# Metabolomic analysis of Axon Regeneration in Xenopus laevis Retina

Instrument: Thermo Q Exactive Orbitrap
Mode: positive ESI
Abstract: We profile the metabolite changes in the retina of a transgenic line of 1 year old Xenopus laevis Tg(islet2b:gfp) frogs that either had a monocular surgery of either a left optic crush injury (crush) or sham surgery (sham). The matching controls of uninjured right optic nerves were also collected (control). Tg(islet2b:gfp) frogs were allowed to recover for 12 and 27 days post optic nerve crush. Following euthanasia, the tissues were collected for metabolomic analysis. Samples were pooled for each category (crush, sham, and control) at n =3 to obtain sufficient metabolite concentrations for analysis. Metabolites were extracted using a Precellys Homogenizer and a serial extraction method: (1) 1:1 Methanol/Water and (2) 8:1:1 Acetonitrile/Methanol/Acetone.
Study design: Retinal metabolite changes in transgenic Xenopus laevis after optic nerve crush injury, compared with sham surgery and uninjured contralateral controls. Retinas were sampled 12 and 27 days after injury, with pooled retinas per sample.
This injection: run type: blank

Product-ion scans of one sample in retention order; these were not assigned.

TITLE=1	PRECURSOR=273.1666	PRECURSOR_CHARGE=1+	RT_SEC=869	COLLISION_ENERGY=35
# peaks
273.1667 [100]
91.8625 [3]
94.1293 [2]
158.0355 [2]
202.2128 [2]
118.8976 [2]
196.2262 [2]
55.0339 [1]
63.9962 [1]

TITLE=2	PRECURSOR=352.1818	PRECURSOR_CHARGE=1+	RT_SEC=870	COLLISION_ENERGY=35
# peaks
74.0970 [100]
279.0927 [79]
219.0565 [10]

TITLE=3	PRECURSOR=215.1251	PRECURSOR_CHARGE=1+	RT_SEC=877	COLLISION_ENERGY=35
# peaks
215.1253 [100]
91.8630 [21]
110.0506 [8]

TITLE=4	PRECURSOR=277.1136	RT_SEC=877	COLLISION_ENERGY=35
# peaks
277.1136 [100]
91.8630 [4]
81.1008 [3]
103.9395 [3]
212.0752 [3]
63.9558 [3]
157.9270 [3]
177.1283 [2]
172.0133 [2]
63.9361 [2]

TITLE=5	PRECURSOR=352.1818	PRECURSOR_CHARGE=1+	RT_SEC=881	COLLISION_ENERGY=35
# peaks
74.0970 [100]
279.0927 [75]
219.0566 [16]

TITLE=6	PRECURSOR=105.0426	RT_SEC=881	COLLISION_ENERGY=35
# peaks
64.0165 [100]
61.0847 [64]
63.9249 [56]
59.9254 [55]

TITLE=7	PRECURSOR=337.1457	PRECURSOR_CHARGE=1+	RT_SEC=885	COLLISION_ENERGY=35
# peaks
59.0611 [100]
91.8634 [15]
279.0929 [15]
196.1540 [5]
174.2267 [4]
163.0184 [4]
324.1670 [4]
57.0342 [4]

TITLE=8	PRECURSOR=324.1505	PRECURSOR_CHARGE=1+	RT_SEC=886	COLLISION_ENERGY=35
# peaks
279.0928 [100]
219.0568 [13]
91.8635 [10]
196.1331 [5]
278.7755 [5]
158.8741 [4]
110.0169 [4]
158.8613 [4]
93.9966 [4]

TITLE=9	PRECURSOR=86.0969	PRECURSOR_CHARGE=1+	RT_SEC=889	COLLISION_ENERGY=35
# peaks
86.0969 [100]
71.0735 [48]
81.0398 [8]
54.9576 [7]
51.0120 [6]

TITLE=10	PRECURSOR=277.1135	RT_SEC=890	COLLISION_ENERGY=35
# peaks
277.1136 [100]
158.9416 [2]
217.0405 [2]
144.0951 [2]
273.0500 [2]
146.8203 [2]
236.2159 [2]
267.9702 [2]
53.9027 [1]
125.9737 [1]

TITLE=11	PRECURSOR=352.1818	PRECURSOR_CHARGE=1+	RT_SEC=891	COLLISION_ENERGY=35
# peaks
74.0970 [100]
279.0927 [95]
219.0565 [7]

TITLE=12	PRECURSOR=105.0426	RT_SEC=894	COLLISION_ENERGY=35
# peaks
91.8609 [100]
60.0815 [98]
61.0848 [93]
91.8638 [92]
64.0165 [83]
83.9191 [51]

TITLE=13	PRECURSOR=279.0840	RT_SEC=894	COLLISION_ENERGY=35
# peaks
219.0568 [100]
201.0462 [22]
186.0497 [14]
185.0418 [7]
242.0726 [5]

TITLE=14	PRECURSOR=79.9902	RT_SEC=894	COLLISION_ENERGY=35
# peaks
70.6798 [100]
54.9702 [83]
53.4875 [72]
52.8700 [71]
54.9822 [68]
55.6229 [68]

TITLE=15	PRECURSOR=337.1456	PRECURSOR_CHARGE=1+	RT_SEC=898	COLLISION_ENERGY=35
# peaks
59.0611 [100]
279.0927 [16]

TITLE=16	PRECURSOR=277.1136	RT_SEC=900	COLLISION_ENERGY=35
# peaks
277.1136 [100]
217.0408 [1]
91.8624 [1]
